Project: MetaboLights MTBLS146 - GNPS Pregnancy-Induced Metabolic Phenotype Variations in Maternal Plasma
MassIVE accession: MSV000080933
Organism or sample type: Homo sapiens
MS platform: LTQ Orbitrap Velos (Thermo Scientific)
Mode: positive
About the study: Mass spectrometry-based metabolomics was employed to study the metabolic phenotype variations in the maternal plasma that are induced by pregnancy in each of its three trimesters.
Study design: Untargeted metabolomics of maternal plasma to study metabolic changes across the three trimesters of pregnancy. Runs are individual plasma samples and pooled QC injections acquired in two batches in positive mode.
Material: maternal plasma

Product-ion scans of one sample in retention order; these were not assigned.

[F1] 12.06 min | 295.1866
Product m/z;Int.
135.1518;3
161.1375;3
165.1819;4
183.0095;100
199.0515;2
219.0945;7
223.1601;3
232.8901;89
233.9664;3
235.1556;4
238.2584;4
245.2663;6
251.1763;6
252.2384;5
253.1459;3
259.3214;3
262.3003;4
263.1562;20
265.1648;9
267.3192;3
277.2612;50
278.1068;2

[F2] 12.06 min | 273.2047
Product m/z;Int.
111.1105;5
129.0824;6
143.0999;67
161.0780;100
227.2412;2
228.2771;2
241.1676;18
255.2848;3

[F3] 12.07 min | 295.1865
Product m/z;Int.
147.1442;2
165.1981;2
171.1949;3
183.0357;88
193.1835;4
202.8983;3
211.1993;3
224.2295;2
225.0934;4
232.9318;100
233.9353;4
235.1110;2
237.0602;6
238.2832;5
239.1893;5
250.2555;3
251.1908;4
252.2849;4
262.2914;5
265.0749;8
277.2967;37
280.2493;5

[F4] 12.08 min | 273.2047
Product m/z;Int.
111.1508;5
129.1151;7
143.0665;77
161.0585;100
228.1349;3
229.1954;3
230.2289;3
231.2360;3
241.1609;19
243.2117;2
255.1926;4

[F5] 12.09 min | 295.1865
Product m/z;Int.
155.1739;2
183.0493;67
219.0667;4
221.1522;3
225.1237;4
232.8978;100
233.9383;11
238.2137;3
239.1675;4
245.2620;3
249.2117;4
251.0940;11
252.1312;3
253.1922;2
258.7118;4
263.1671;28
264.2622;3
265.1660;17
266.3300;3
267.2787;2
277.2227;42
280.3334;4

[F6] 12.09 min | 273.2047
Product m/z;Int.
111.1433;3
129.0621;7
143.0811;70
161.0745;100
229.1287;2
230.1750;3
241.1734;17
245.1349;2

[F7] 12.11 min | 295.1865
Product m/z;Int.
141.1452;4
183.0121;88
193.1560;3
203.0720;8
223.0921;5
225.2551;3
232.8631;100
233.9586;4
235.1767;3
237.1125;4
238.2054;7
249.1943;3
250.1281;3
251.0443;12
253.1323;3
254.2859;3
263.2074;22
264.1804;6
265.0490;13
267.2978;4
279.3010;3
280.2461;6

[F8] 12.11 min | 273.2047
Product m/z;Int.
129.0694;6
143.0661;75
161.0573;100
227.1423;2
228.1789;3
229.1987;4
230.2537;2
241.1703;16
243.1936;2

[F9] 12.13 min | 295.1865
Product m/z;Int.
183.0579;62
218.9841;5
223.1322;2
225.2830;4
232.9404;100
233.9620;8
235.0931;3
237.2142;4
238.2373;3
241.1498;2
249.0270;3
250.2001;4
251.0285;13
253.2925;3
259.2898;3
263.2858;20
264.2365;2
265.1643;10
267.1989;4
277.2807;31
279.2951;4
280.2108;3

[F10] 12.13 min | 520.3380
Product m/z;Int.
185.1221;2
258.2074;2
502.4247;100
503.0955;66

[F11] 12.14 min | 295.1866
Product m/z;Int.
151.1633;3
183.0253;74
197.1735;3
219.0174;4
223.0412;3
225.2475;6
232.8791;100
233.8883;3
237.2983;4
251.0078;12
252.1742;5
253.2843;5
254.2190;2
262.1003;3
263.2772;22
264.2244;5
265.2017;10
266.1522;4
267.2834;7
277.2891;29
279.3008;5
280.3095;6

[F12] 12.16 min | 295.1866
Product m/z;Int.
183.0764;63
211.2650;4
217.2447;2
219.0475;4
232.8962;100
234.0152;7
235.2298;3
237.0786;5
238.2678;2
245.2877;2
249.0956;3
250.3027;5
251.1388;10
252.2568;4
253.3089;4
262.3208;4
264.3051;5
265.1856;9
267.3020;7
277.3235;30
278.3417;3
281.2899;4

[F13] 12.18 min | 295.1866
Product m/z;Int.
183.0343;71
185.2016;3
196.9071;3
219.0208;4
232.8970;100
233.9692;3
235.1559;3
237.1736;3
239.2713;2
245.2546;5
250.7463;9
252.3183;2
254.2023;3
262.2690;3
263.1675;22
264.1414;5
265.1582;12
267.2236;5
277.2614;25
279.2639;5
280.2566;3
283.0968;3

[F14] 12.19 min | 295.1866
Product m/z;Int.
151.1234;2
183.0212;58
218.7935;3
223.0255;4
232.9209;100
233.9863;4
238.1517;5
245.3106;2
249.2509;3
251.1979;8
252.1783;3
259.2005;6
263.1678;20
264.2262;4
265.1586;12
267.3206;5
276.3460;2
277.2533;26
280.2661;5

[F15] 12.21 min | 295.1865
Product m/z;Int.
171.2140;2
179.1745;2
183.0776;51
219.1060;3
223.1185;3
232.9177;100
233.9173;7
238.2725;4
245.3086;3
251.1391;8
252.1695;3
253.2228;3
259.2077;2
262.7500;6
265.0225;13
276.3376;2
277.3083;19
279.2366;2

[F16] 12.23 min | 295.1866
Product m/z;Int.
183.0981;50
193.2411;3
223.1301;3
232.9052;100
234.0424;7
235.0588;2
237.2338;2
249.3094;4
251.0162;8
252.1949;5
253.1572;2
259.1764;5
263.2967;12
264.2885;3
265.0858;9
266.1638;3
267.2472;4
277.3393;25
280.0981;3

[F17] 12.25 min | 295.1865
Product m/z;Int.
149.1644;2
183.0452;37
211.2008;2
218.9200;4
232.9127;100
233.8758;9
235.0967;3
237.2143;4
238.2090;3
249.2751;2
251.0841;7
253.2239;2
262.3000;4
263.2150;16
264.2012;4
265.0724;11
266.1980;3
267.2400;5
276.2918;2
277.2808;24
279.2651;2
280.2242;3

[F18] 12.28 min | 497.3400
Product m/z;Int.
478.6532;100
480.2999;2

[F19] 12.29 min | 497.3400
Product m/z;Int.
185.1028;6
479.4406;100

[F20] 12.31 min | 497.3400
Product m/z;Int.
185.1350;4
478.6853;100
479.5818;63

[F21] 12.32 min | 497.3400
Product m/z;Int.
185.1200;4
478.6883;100
479.4154;35

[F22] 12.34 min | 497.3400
Product m/z;Int.
185.1316;3
478.6777;100
479.4229;37

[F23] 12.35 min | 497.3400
Product m/z;Int.
184.0899;100
185.0582;9
479.3997;81
480.1135;2

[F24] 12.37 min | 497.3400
Product m/z;Int.
184.0708;100
185.0680;8
479.3604;87
480.0333;3

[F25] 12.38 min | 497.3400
Product m/z;Int.
184.0723;27
185.0619;2
478.5646;100
479.3570;26

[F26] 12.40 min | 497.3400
Product m/z;Int.
185.0998;4
478.6717;100
479.5217;60

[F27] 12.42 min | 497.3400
Product m/z;Int.
184.3435;78
185.0897;4
478.6731;100
479.5930;57

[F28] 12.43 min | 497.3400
Product m/z;Int.
185.1315;4
478.6825;100
479.5876;64

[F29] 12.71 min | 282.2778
Product m/z;Int.
139.1534;25
149.1280;100
151.1855;42
153.1982;25
163.1813;72
165.2126;35
167.2025;23
169.2087;6
177.1963;56
179.1940;6
184.2023;45
191.2175;53
193.2209;6
195.2157;17
198.2314;43
205.2596;13
209.2525;13
212.2505;40
226.2824;35
240.2801;16
250.2067;6
272.8362;8

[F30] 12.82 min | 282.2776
Product m/z;Int.
121.1428;4
125.1502;3
128.1580;4
137.1727;4
139.1566;3
142.1473;4
149.1556;10
151.1738;4
156.1440;3
163.1783;9
165.1790;4
167.1836;3
170.1962;3
177.2049;6
181.1838;3
184.1935;4
191.1523;5
198.1982;4
212.2531;4
226.2499;4
247.2859;76
265.3271;100
